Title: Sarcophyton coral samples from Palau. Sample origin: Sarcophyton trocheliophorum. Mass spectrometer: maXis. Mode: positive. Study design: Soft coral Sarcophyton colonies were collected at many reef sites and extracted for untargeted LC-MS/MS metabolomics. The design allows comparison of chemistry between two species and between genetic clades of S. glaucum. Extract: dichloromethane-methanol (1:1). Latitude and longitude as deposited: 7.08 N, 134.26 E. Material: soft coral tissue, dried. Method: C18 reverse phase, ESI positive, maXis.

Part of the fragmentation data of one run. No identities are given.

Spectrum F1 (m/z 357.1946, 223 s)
105.0436|8
119.0595|5
121.0749|5
145.0789|8
160.0639|6
161.0739|8
161.1117|5
173.0731|6
174.0815|5
177.0701|5
189.0732|6
241.1033|6
257.1373|6
311.1506|66
312.1538|11
325.1682|36
326.1706|6
339.1826|8
340.1915|10
342.2343|5
355.1794|100
357.1953|90

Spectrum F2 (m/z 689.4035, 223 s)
160.0647|3
311.1512|15
312.1546|3
325.1669|4
339.1834|4
340.1903|4
353.1626|3
355.1791|60
356.1823|12
357.1945|100
358.1985|19
359.2081|7
373.1900|4

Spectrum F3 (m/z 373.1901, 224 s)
119.0585|6
145.0763|4
147.0941|4
157.0803|5
160.0642|4
161.0733|4
169.0797|4
175.0524|4
217.0696|4
257.0990|6
283.1553|4
297.1708|5
311.1524|4
325.1299|13
326.1347|4
339.1477|4
355.1795|100
356.1825|16
357.1900|4
371.1782|12
371.2108|29
373.1896|56

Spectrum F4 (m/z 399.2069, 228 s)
93.0406|4
95.0570|3
107.0603|3
119.0604|8
131.0606|4
133.0787|3
135.0565|5
145.0796|4
149.0728|3
159.0944|3
161.0745|5
171.0974|4
327.1538|3
339.1828|100
340.1874|22
341.2000|16
343.2131|3
355.1739|5
357.1930|6
373.1581|3
397.1886|4
399.2064|27

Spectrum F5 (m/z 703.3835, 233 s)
202.0419|6
257.0644|4
285.1692|4
311.1522|13
325.1310|8
339.1476|8
339.1842|8
341.2008|10
343.2152|7
353.1632|17
354.1702|13
355.1789|100
356.1823|21
357.1943|33
358.1987|6
359.2113|6
371.1746|39
372.1783|8
373.1912|19
374.1941|4
387.2076|30
388.2096|6

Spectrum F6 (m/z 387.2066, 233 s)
124.9961|20
285.1701|73
286.1732|11
327.1831|4
387.2067|100

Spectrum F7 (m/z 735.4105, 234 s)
285.1703|12
286.1736|3
341.1991|2
355.1784|3
357.1943|3
359.2100|2
369.1570|2
369.1942|4
371.1746|12
371.2103|6
372.1791|3
373.1901|27
374.1943|5
375.2054|5
375.2426|3
387.2070|100
388.2101|23
389.2132|3
401.2210|3
403.2383|2

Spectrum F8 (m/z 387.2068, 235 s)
124.9964|24
285.1701|79
286.1740|12
327.1817|3
385.1953|2
387.2065|100

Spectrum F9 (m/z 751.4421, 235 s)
124.9962|2
285.1708|14
286.1739|3
385.1902|3
387.2068|100
388.2103|25
389.2164|5

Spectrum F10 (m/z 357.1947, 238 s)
93.0424|5
105.0425|8
107.0589|6
119.0600|4
131.0611|5
133.0773|4
134.0831|3
145.0781|4
147.0571|6
149.0742|4
157.0801|4
159.0972|6
171.0951|7
173.1124|4
183.0979|5
185.1124|4
197.1143|6
313.2039|4
327.1848|7
342.2349|5
355.1799|45
357.1951|100

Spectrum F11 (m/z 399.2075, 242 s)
93.0411|3
95.0202|6
105.0431|3
109.0380|3
119.0606|4
123.0534|3
131.0601|3
133.0768|4
135.0575|3
137.0719|3
143.0617|3
145.0789|4
147.0598|3
147.0938|3
161.0745|5
169.0789|3
337.1681|6
339.1840|100
340.1872|22
341.1972|10
397.1895|10
399.2071|32

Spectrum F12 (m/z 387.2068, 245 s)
124.9964|25
285.1702|88
286.1739|12
327.1819|4
385.1881|2
387.2073|100

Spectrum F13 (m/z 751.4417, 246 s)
124.9960|3
285.1707|17
286.1742|4
343.2157|7
344.2195|2
359.1802|3
371.1757|4
373.2250|3
385.1911|3
387.2063|100
388.2107|24
389.2148|5
399.2094|2
401.1888|3
401.2227|5
403.2008|6
403.2326|3
405.1872|9
406.1938|2

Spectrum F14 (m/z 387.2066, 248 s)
84.9298|1
124.9961|14
133.0780|2
157.0790|1
189.0716|1
203.0508|1
203.0862|1
273.1347|2
285.1704|44
286.1744|6
311.1845|1
325.2010|1
327.1442|1
327.1864|2
355.1766|3
356.1838|1
357.1632|1
357.1971|2
359.1790|1
370.2005|5
385.1898|14
387.2065|100

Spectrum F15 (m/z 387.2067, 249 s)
84.9298|2
124.9963|20
203.0886|1
273.1335|2
285.1702|49
286.1729|9
287.1785|1
327.1439|1
327.1778|3
339.1534|1
341.1706|1
355.1798|3
357.1662|2
357.1947|3
385.1658|5
385.1889|7
385.2289|1
387.2070|100

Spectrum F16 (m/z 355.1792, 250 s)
95.0591|6
105.0429|5
107.0571|6
119.0596|10
121.0777|7
131.0636|8
133.0764|9
140.9986|5
145.0768|6
147.0956|6
157.0785|11
171.0959|6
175.0926|7
185.1142|8
191.0894|6
197.1155|8
269.1736|6
327.1813|5
339.1490|6
339.1840|9
353.1637|8
355.1801|100

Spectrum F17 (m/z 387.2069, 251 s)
84.9297|1
119.0604|2
124.9962|18
133.0777|2
145.0795|1
147.0927|1
159.0960|1
285.1701|46
286.1749|7
326.2058|1
327.1822|4
341.1619|2
341.1984|1
355.1845|2
357.1639|2
357.1964|2
369.1959|2
371.2133|1
385.1578|3
385.1897|6
385.2287|3
387.2068|100

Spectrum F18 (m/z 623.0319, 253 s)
289.9318|7
290.9155|4
331.9439|7
351.9511|6
393.9642|19
395.9596|4
413.9710|10
415.9664|11
455.9817|18
457.9798|5
475.9899|18
477.9850|29
540.0039|89
541.0079|9
558.0145|29
623.0317|100

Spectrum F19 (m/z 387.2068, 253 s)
95.0567|6
105.0419|7
107.0591|10
124.9961|11
133.0762|10
143.0629|6
145.0778|7
147.0945|10
157.0797|6
169.0812|6
175.0919|5
203.0838|7
273.1371|7
285.1697|25
299.1138|5
315.1743|8
327.1825|6
355.1801|7
357.1916|8
370.2090|7
385.1920|100
387.2068|91

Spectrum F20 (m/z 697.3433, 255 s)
276.1172|2
339.1869|1
341.2003|4
342.2029|1
343.2139|1
355.1775|1
357.1472|6
357.1942|2
358.1962|1
359.2126|1
365.0994|1
369.1961|1
377.2599|2
378.2616|1
383.2147|1
385.1916|2
397.1917|1
421.1248|1
535.2863|9
536.2894|2
695.3287|3
697.3430|100

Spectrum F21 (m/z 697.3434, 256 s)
147.0556|3
327.1815|11
339.1832|4
341.1998|52
342.2037|15
343.2096|11
355.1768|4
357.1490|4
357.1950|8
359.2095|7
360.2181|4
361.2273|4
369.1945|5
375.2412|6
377.2588|29
378.2635|6
383.2106|6
385.1893|3
397.1919|13
535.2875|11
695.3297|13
697.3430|100

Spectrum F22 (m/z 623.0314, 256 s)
289.9328|5
331.9455|9
333.9406|4
351.9529|5
393.9635|17
413.9721|10
415.9655|13
455.9834|16
457.9778|5
475.9883|17
477.9868|34
478.9825|4
540.0040|79
541.0071|9
558.0155|28
623.0321|100

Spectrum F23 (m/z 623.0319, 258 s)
289.9306|5
290.9149|4
331.9420|8
351.9494|5
393.9633|15
413.9707|10
415.9655|9
455.9811|15
457.9782|4
475.9901|18
477.9842|30
540.0038|80
541.0066|11
558.0148|26
623.0312|100

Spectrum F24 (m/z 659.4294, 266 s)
339.1835|4
341.1992|100
342.2025|22
343.2105|4
345.2308|12

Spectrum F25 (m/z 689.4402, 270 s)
339.1835|12
340.1868|3
341.1992|62
342.2022|15
343.1775|2
343.2145|13
345.2303|3
357.1976|3
369.1964|7
371.2109|100
372.2144|24
373.2178|5
389.2220|3

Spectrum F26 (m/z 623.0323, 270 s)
289.9308|5
331.9425|8
351.9511|5
393.9635|15
413.9703|8
415.9676|9
455.9821|13
457.9785|4
475.9898|15
477.9850|29
478.9829|4
540.0035|76
541.0078|8
558.0150|21
623.0316|100

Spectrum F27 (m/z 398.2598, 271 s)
81.0395|24
105.0437|13
109.0376|19
121.0761|12
123.0926|14
131.0618|17
133.0775|12
139.9840|14
143.0639|24
145.0788|19
264.2556|51
265.2579|12
282.2659|78
283.2702|26
300.2792|68
301.2794|13
339.1838|100
340.1896|16
341.1989|47
355.1490|16
357.1920|21
398.2625|15

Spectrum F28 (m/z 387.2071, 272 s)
81.0401|6
93.0403|5
105.0417|5
107.0581|7
121.0773|5
131.0615|6
143.0613|5
145.0772|5
147.0958|6
159.0958|7
171.0954|6
187.0963|5
299.1506|7
313.1655|46
314.1692|14
315.1814|15
325.2057|16
327.1801|7
359.1786|7
385.1922|17
385.2285|56
387.2052|100

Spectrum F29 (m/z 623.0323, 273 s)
287.9352|4
289.9324|4
331.9452|9
351.9516|7
393.9641|17
413.9710|10
415.9681|10
455.9816|15
457.9785|6
475.9900|17
477.9847|30
540.0043|82
541.0099|8
558.0142|25
623.0315|100

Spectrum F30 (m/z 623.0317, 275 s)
290.9140|4
331.9440|9
351.9497|5
393.9632|17
413.9716|9
415.9669|12
455.9830|14
457.9787|4
475.9888|18
477.9852|33
540.0034|81
541.0059|8
558.0145|24
623.0317|100
